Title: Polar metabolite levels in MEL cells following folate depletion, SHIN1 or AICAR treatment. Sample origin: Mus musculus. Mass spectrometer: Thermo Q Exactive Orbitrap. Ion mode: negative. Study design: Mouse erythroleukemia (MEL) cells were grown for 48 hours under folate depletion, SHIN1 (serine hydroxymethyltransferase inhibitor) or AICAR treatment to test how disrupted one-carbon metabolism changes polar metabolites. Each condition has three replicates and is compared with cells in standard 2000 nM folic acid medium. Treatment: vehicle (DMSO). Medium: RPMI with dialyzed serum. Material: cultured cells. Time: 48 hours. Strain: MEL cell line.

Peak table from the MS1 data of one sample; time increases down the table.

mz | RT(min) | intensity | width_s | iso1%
946.667 | 18.03 | 6.8e5 | 14 | 18
409.356 | 18.03 | 5.3e5 | 14 | -
832.713 | 18.03 | 5.2e5 | 13 | 23
852.712 | 18.03 | 4.4e5 | 14 | -
621.286 | 18.03 | 2.7e5 | 13 | 112
860.698 | 18.03 | 2.6e5 | 6 | -
727.749 | 18.03 | 2.4e5 | 9 | -
807.716 | 18.03 | 1.9e5 | 11 | -
780.235 | 18.03 | 1.7e5 | 10 | 67
813.386 | 18.03 | 1.6e5 | 7 | -
747.247 | 18.03 | 1.6e5 | 11 | 129
568.303 | 18.03 | 1.5e5 | 14 | -
880.694 | 18.03 | 1.3e5 | 6 | -
991.661 | 18.03 | 1.3e5 | 10 | -
886.198 | 18.03 | 1.2e5 | 7 | -
670.760 | 18.03 | 1.1e5 | 11 | -
140.965 | 18.03 | 1.0e5 | 20 | -
800.055 | 18.03 | 9.6e4 | 7 | -
427.854 | 18.03 | 7.3e4 | 11 | -
461.836 | 18.06 | 5.6e5 | 13 | -
376.370 | 18.06 | 4.0e5 | 11 | -
356.374 | 18.06 | 4.0e5 | 13 | -
754.734 | 18.06 | 3.7e5 | 9 | -
787.720 | 18.06 | 2.5e5 | 10 | 49
534.814 | 18.06 | 2.5e5 | 13 | -
122.961 | 18.06 | 1.7e5 | 10 | -
774.730 | 18.06 | 1.6e5 | 10 | -
924.683 | 18.06 | 1.4e5 | 9 | -
588.299 | 18.06 | 1.3e5 | 17 | 117
913.680 | 18.06 | 1.3e5 | 9 | -
542.800 | 18.06 | 1.0e5 | 13 | -
681.755 | 18.08 | 4.9e5 | 9 | 30
648.767 | 18.08 | 4.5e5 | 10 | -
668.763 | 18.08 | 3.8e5 | 14 | -
302.890 | 18.08 | 3.6e5 | 11 | -
500.823 | 18.08 | 3.4e5 | 14 | -
893.684 | 18.08 | 1.1e5 | 7 | -
708.757 | 18.08 | 1.1e5 | 11 | -
606.787 | 18.08 | 7.5e4 | 10 | -
286.896 | 18.08 | 6.6e4 | 14 | -
595.784 | 18.11 | 5.4e5 | 10 | 26
701.750 | 18.11 | 4.1e5 | 10 | -
575.788 | 18.11 | 3.9e5 | 10 | -
469.823 | 18.11 | 3.9e5 | 10 | -
962.641 | 18.11 | 3.7e5 | 10 | -
603.771 | 18.11 | 2.7e5 | 11 | -
583.775 | 18.11 | 2.5e5 | 9 | -
417.343 | 18.11 | 2.5e5 | 7 | -
742.722 | 18.11 | 2.3e5 | 7 | -
795.707 | 18.11 | 1.8e5 | 7 | -
134.985 | 18.11 | 1.2e5 | 24 | -
921.666 | 18.11 | 1.1e5 | 7 | -
682.256 | 18.11 | 1.1e5 | 6 | 131
496.826 | 18.11 | 9.7e4 | 6 | -
629.273 | 18.11 | 7.8e4 | 7 | -
72.970 | 18.13 | 8.8e5 | 9 | -
856.676 | 18.13 | 5.1e5 | 10 | 19
328.888 | 18.13 | 3.6e5 | 14 | -
636.758 | 18.13 | 3.4e5 | 9 | 41
689.741 | 18.13 | 3.2e5 | 9 | 36
656.754 | 18.13 | 3.2e5 | 9 | 24
709.737 | 18.13 | 2.0e5 | 9 | -
364.361 | 18.13 | 1.4e5 | 10 | -
803.693 | 18.13 | 1.3e5 | 7 | -
762.721 | 18.13 | 1.2e5 | 10 | -
815.703 | 18.13 | 1.2e5 | 9 | -
823.689 | 18.13 | 1.0e5 | 6 | -
724.731 | 18.13 | 1.0e5 | 7 | -
434.840 | 18.13 | 8.7e4 | 11 | -
578.772 | 18.15 | 8.1e5 | 11 | -
750.712 | 18.15 | 4.4e5 | 10 | 21
477.810 | 18.15 | 2.9e5 | 9 | 34
872.650 | 18.15 | 2.6e5 | 10 | -
516.797 | 18.15 | 2.2e5 | 11 | -
611.760 | 18.15 | 2.1e5 | 9 | 45
684.739 | 18.15 | 2.0e5 | 7 | -
978.615 | 18.15 | 1.8e5 | 7 | -
697.729 | 18.15 | 1.8e5 | 9 | 50
591.762 | 18.15 | 1.6e5 | 7 | -
717.724 | 18.15 | 1.5e5 | 9 | -
770.708 | 18.15 | 1.4e5 | 6 | -
580.771 | 18.15 | 1.2e5 | 9 | -
811.680 | 18.15 | 9.5e4 | 4 | -
384.357 | 18.15 | 8.6e4 | 10 | -
686.738 | 18.15 | 7.5e4 | 6 | -
766.686 | 18.18 | 3.6e5 | 9 | -
288.895 | 18.18 | 3.5e5 | 16 | -
599.748 | 18.18 | 2.1e5 | 6 | -
664.741 | 18.18 | 2.1e5 | 9 | -
705.715 | 18.18 | 1.3e5 | 7 | -
713.702 | 18.18 | 1.2e5 | 6 | -
725.710 | 18.18 | 1.1e5 | 6 | -
394.860 | 18.18 | 8.5e4 | 16 | -
224.921 | 18.18 | 7.4e4 | 13 | -
222.923 | 18.20 | 6.7e5 | 14 | -
371.846 | 18.20 | 5.6e5 | 10 | 29
660.719 | 18.20 | 5.0e5 | 10 | -
391.842 | 18.20 | 3.0e5 | 10 | -
379.833 | 18.20 | 2.3e5 | 10 | 36
652.732 | 18.20 | 2.2e5 | 7 | -
485.797 | 18.20 | 2.2e5 | 9 | -
619.746 | 18.20 | 2.1e5 | 7 | -
888.623 | 18.20 | 1.9e5 | 9 | -
344.862 | 18.20 | 1.6e5 | 14 | -
399.829 | 18.20 | 1.6e5 | 7 | -
358.857 | 18.20 | 1.6e5 | 7 | -
493.784 | 18.20 | 1.6e5 | 7 | -
700.713 | 18.20 | 1.3e5 | 9 | -
672.728 | 18.20 | 1.1e5 | 7 | -
410.834 | 18.20 | 1.1e5 | 10 | -
627.733 | 18.20 | 1.0e5 | 6 | -
638.738 | 18.20 | 6.6e4 | 7 | -
680.716 | 18.20 | 5.9e4 | 6 | -
554.754 | 18.22 | 7.3e5 | 10 | -
594.746 | 18.22 | 4.1e5 | 10 | -
180.932 | 18.22 | 2.5e5 | 16 | -
532.771 | 18.22 | 2.3e5 | 10 | -
490.779 | 18.22 | 2.3e5 | 9 | -
300.872 | 18.22 | 2.1e5 | 11 | -
782.660 | 18.22 | 2.0e5 | 9 | -
158.950 | 18.22 | 1.6e5 | 16 | -
556.752 | 18.22 | 1.5e5 | 9 | -
161.957 | 18.22 | 1.5e5 | 17 | -
202.940 | 18.22 | 1.4e5 | 16 | -
904.597 | 18.22 | 1.3e5 | 6 | -
607.736 | 18.22 | 1.2e5 | 7 | -
612.719 | 18.22 | 1.1e5 | 9 | -
716.686 | 18.22 | 1.1e5 | 7 | -
596.744 | 18.22 | 1.1e5 | 9 | -
662.718 | 18.22 | 1.1e5 | 10 | -
678.693 | 18.22 | 1.0e5 | 6 | -
668.705 | 18.22 | 9.2e4 | 6 | -
433.317 | 18.22 | 8.8e4 | 6 | -
635.720 | 18.22 | 8.5e4 | 7 | -
388.867 | 18.22 | 8.1e4 | 13 | -
784.658 | 18.22 | 6.4e4 | 7 | -
906.595 | 18.22 | 6.2e4 | 6 | -
534.770 | 18.22 | 6.1e4 | 7 | -
570.728 | 18.25 | 4.9e5 | 10 | -
440.802 | 18.25 | 3.7e5 | 9 | 38
676.695 | 18.25 | 3.2e5 | 9 | -
610.722 | 18.25 | 2.7e5 | 9 | -
798.633 | 18.25 | 1.5e5 | 7 | -
572.726 | 18.25 | 1.5e5 | 10 | -
501.771 | 18.25 | 1.4e5 | 10 | -
387.820 | 18.25 | 1.2e5 | 7 | -
282.902 | 18.25 | 1.2e5 | 13 | -
920.570 | 18.25 | 8.1e4 | 7 | -
654.710 | 18.25 | 6.9e4 | 9 | -
732.660 | 18.25 | 6.8e4 | 7 | -
504.755 | 18.27 | 5.6e5 | 10 | -
692.668 | 18.27 | 1.9e5 | 9 | -
548.745 | 18.27 | 1.8e5 | 12 | -
626.695 | 18.27 | 1.5e5 | 10 | -
814.606 | 18.27 | 1.5e5 | 9 | -
426.808 | 18.27 | 1.4e5 | 13 | -
360.836 | 18.27 | 1.1e5 | 13 | -
244.931 | 18.27 | 8.1e4 | 13 | -
670.684 | 18.27 | 7.5e4 | 7 | -
238.889 | 18.27 | 7.3e4 | 14 | -
936.543 | 18.27 | 7.0e4 | 7 | -
306.867 | 18.27 | 6.7e4 | 10 | -
694.667 | 18.27 | 6.5e4 | 7 | -
550.743 | 18.27 | 6.4e4 | 10 | -
346.821 | 18.27 | 6.3e4 | 9 | -
395.807 | 18.27 | 6.1e4 | 7 | -
194.908 | 18.30 | 3.9e5 | 14 | -
304.869 | 18.30 | 3.8e5 | 14 | -
586.702 | 18.30 | 3.3e5 | 12 | -
506.753 | 18.30 | 1.6e5 | 10 | -
238.897 | 18.30 | 1.6e5 | 16 | -
97.984 | 18.30 | 1.4e5 | 17 | -
141.973 | 18.30 | 1.3e5 | 20 | -
404.826 | 18.30 | 1.3e5 | 10 | -
588.700 | 18.30 | 1.2e5 | 10 | -
456.776 | 18.30 | 1.1e5 | 9 | -
509.758 | 18.30 | 1.0e5 | 7 | -
116.955 | 18.30 | 9.6e4 | 9 | -
830.580 | 18.30 | 8.7e4 | 7 | -
224.883 | 18.30 | 7.2e4 | 17 | -
628.694 | 18.30 | 6.9e4 | 9 | -
517.745 | 18.30 | 6.7e4 | 7 | -
710.640 | 18.30 | 6.0e4 | 9 | -
520.729 | 18.32 | 3.2e5 | 12 | -
564.720 | 18.32 | 2.0e5 | 9 | -
442.782 | 18.32 | 1.6e5 | 13 | -
522.727 | 18.32 | 1.3e5 | 10 | -
708.642 | 18.32 | 1.1e5 | 10 | -
642.669 | 18.32 | 9.8e4 | 9 | -
262.903 | 18.32 | 7.6e4 | 10 | -
686.660 | 18.32 | 7.0e4 | 9 | -
566.718 | 18.32 | 6.4e4 | 10 | -
280.849 | 18.32 | 6.3e4 | 16 | -
320.843 | 18.34 | 7.5e5 | 15 | -
480.737 | 18.34 | 7.1e5 | 13 | 5
602.675 | 18.34 | 2.4e5 | 12 | -
420.800 | 18.34 | 2.2e5 | 16 | -
282.887 | 18.34 | 9.9e4 | 16 | -
724.616 | 18.34 | 9.1e4 | 10 | 29
604.673 | 18.34 | 9.1e4 | 12 | -
216.931 | 18.34 | 8.9e4 | 25 | -
376.810 | 18.34 | 7.2e4 | 13 | -
702.634 | 18.34 | 7.0e4 | 9 | -
422.797 | 18.34 | 6.3e4 | 15 | -
846.556 | 18.34 | 6.2e4 | 10 | -
98.949 | 18.34 | 6.0e4 | 23 | -
414.765 | 18.37 | 6.0e5 | 16 | -
360.797 | 18.37 | 4.9e5 | 13 | 4
416.763 | 18.37 | 2.1e5 | 13 | -
536.703 | 18.37 | 1.7e5 | 16 | -
322.841 | 18.37 | 1.5e5 | 13 | -
618.651 | 18.37 | 1.2e5 | 15 | -
298.876 | 18.37 | 9.5e4 | 17 | -
460.753 | 18.37 | 7.9e4 | 13 | -
538.701 | 18.37 | 7.7e4 | 13 | -
620.649 | 18.37 | 6.4e4 | 16 | -
582.692 | 18.37 | 6.0e4 | 13 | -
156.913 | 18.39 | 4.5e5 | 21 | -
496.711 | 18.39 | 3.6e5 | 16 | 7
298.861 | 18.39 | 1.8e5 | 19 | -
458.756 | 18.39 | 1.7e5 | 15 | -
580.694 | 18.39 | 1.7e5 | 13 | -
254.871 | 18.39 | 1.3e5 | 18 | -
596.668 | 18.39 | 1.2e5 | 15 | -
177.931 | 18.39 | 9.5e4 | 20 | -
438.771 | 18.39 | 8.8e4 | 15 | -
254.862 | 18.39 | 8.4e4 | 22 | -
336.817 | 18.42 | 8.3e5 | 16 | 5
74.968 | 18.42 | 3.2e5 | 25 | -
436.773 | 18.42 | 2.3e5 | 15 | -
474.729 | 18.42 | 1.2e5 | 13 | -
218.914 | 18.42 | 1.0e5 | 21 | -
552.676 | 18.42 | 7.4e4 | 15 | -
359.802 | 18.42 | 6.0e4 | 15 | -
216.915 | 18.44 | 6.9e5 | 19 | -
374.773 | 18.44 | 6.1e5 | 15 | 4
94.993 | 18.44 | 4.2e5 | 9 | -
172.926 | 18.44 | 3.2e5 | 21 | -
260.905 | 18.44 | 2.2e5 | 21 | -
430.739 | 18.44 | 1.8e5 | 15 | -
512.684 | 18.44 | 1.2e5 | 13 | -
116.964 | 18.44 | 1.2e5 | 16 | -
240.857 | 18.44 | 1.1e5 | 15 | -
432.737 | 18.44 | 9.6e4 | 13 | -
514.683 | 18.44 | 7.1e4 | 12 | -
634.624 | 18.44 | 6.4e4 | 15 | -
174.924 | 18.44 | 6.2e4 | 18 | -
117.954 | 18.47 | 8.0e4 | 34 | -
232.905 | 18.47 | 6.9e4 | 21 | -
116.956 | 18.49 | 8.0e4 | 12 | -
172.917 | 18.54 | 1.5e5 | 30 | -
156.939 | 18.54 | 1.1e5 | 28 | 11
94.993 | 18.57 | 4.9e5 | 12 | -
173.009 | 18.57 | 2.9e5 | 61 | 7
90.971 | 18.67 | 1.5e5 | 28 | -
140.978 | 18.69 | 8.2e5 | 6 | -
244.905 | 18.69 | 7.8e5 | 6 | -
188.939 | 18.69 | 5.2e5 | 6 | -
144.975 | 18.69 | 5.2e5 | 25 | -
184.968 | 18.69 | 5.0e5 | 6 | -
162.960 | 18.69 | 4.6e5 | 6 | -
326.851 | 18.69 | 3.9e5 | 14 | -
228.931 | 18.69 | 3.4e5 | 6 | -
206.949 | 18.69 | 2.7e5 | 6 | -
120.972 | 18.69 | 2.4e5 | 99 | -
166.957 | 18.69 | 2.4e5 | 6 | -
128.035 | 18.69 | 2.1e5 | 11 | -
366.844 | 18.69 | 2.1e5 | 18 | -
448.789 | 18.69 | 1.9e5 | 12 | -
488.782 | 18.69 | 8.5e4 | 14 | -
504.755 | 18.69 | 6.7e4 | 12 | -
74.994 | 18.69 | 6.7e4 | 55 | -
96.988 | 18.69 | 6.4e4 | 6 | -
164.056 | 18.69 | 6.2e4 | 49 | -
94.993 | 18.79 | 5.2e5 | 12 | -
154.947 | 18.82 | 9.3e4 | 15 | -
116.928 | 18.84 | 3.7e5 | 10 | -
122.967 | 18.84 | 3.1e5 | 21 | -
188.939 | 18.84 | 2.6e5 | 64 | -
310.877 | 18.84 | 2.3e5 | 24 | -
416.841 | 18.84 | 1.9e5 | 6 | -
350.870 | 18.84 | 1.8e5 | 22 | -
432.815 | 18.84 | 1.4e5 | 13 | -
456.834 | 18.84 | 6.6e4 | 18 | -
96.977 | 18.94 | 9.5e4 | 13 | -
146.966 | 18.99 | 2.6e5 | 60 | -
76.970 | 19.12 | 1.7e5 | 49 | -
105.019 | 19.32 | 3.9e5 | 9 | -
90.971 | 19.32 | 1.9e5 | 40 | -
334.896 | 19.49 | 1.4e5 | 39 | -
294.903 | 19.49 | 1.0e5 | 60 | -
400.868 | 19.49 | 8.3e4 | 6 | -
268.924 | 19.49 | 7.1e4 | 48 | -
120.972 | 19.61 | 2.1e5 | 34 | -
128.035 | 19.71 | 1.9e5 | 15 | -
120.972 | 19.86 | 2.3e5 | 21 | -
105.019 | 19.91 | 4.2e5 | 66 | -
116.928 | 20.01 | 3.7e5 | 10 | -
120.972 | 20.06 | 2.2e5 | 6 | -
90.971 | 20.09 | 2.1e5 | 69 | -
96.977 | 20.09 | 8.2e4 | 7 | -
117.019 | 20.11 | 1.5e5 | 82 | -
120.972 | 20.16 | 2.1e5 | 6 | -
120.972 | 20.26 | 2.2e5 | 6 | -
100.985 | 20.29 | 4.9e5 | 15 | -
96.977 | 20.31 | 7.7e4 | 11 | -
120.972 | 20.39 | 2.3e5 | 11 | -
96.977 | 20.49 | 8.6e4 | 11 | -
90.971 | 20.61 | 2.0e5 | 17 | -
96.977 | 20.61 | 8.7e4 | 11 | -
105.019 | 20.76 | 4.2e5 | 21 | -
96.977 | 20.76 | 8.7e4 | 15 | -
128.035 | 20.84 | 2.1e5 | 30 | -
120.972 | 20.86 | 2.5e5 | 27 | -
94.993 | 20.89 | 7.6e5 | 117 | -
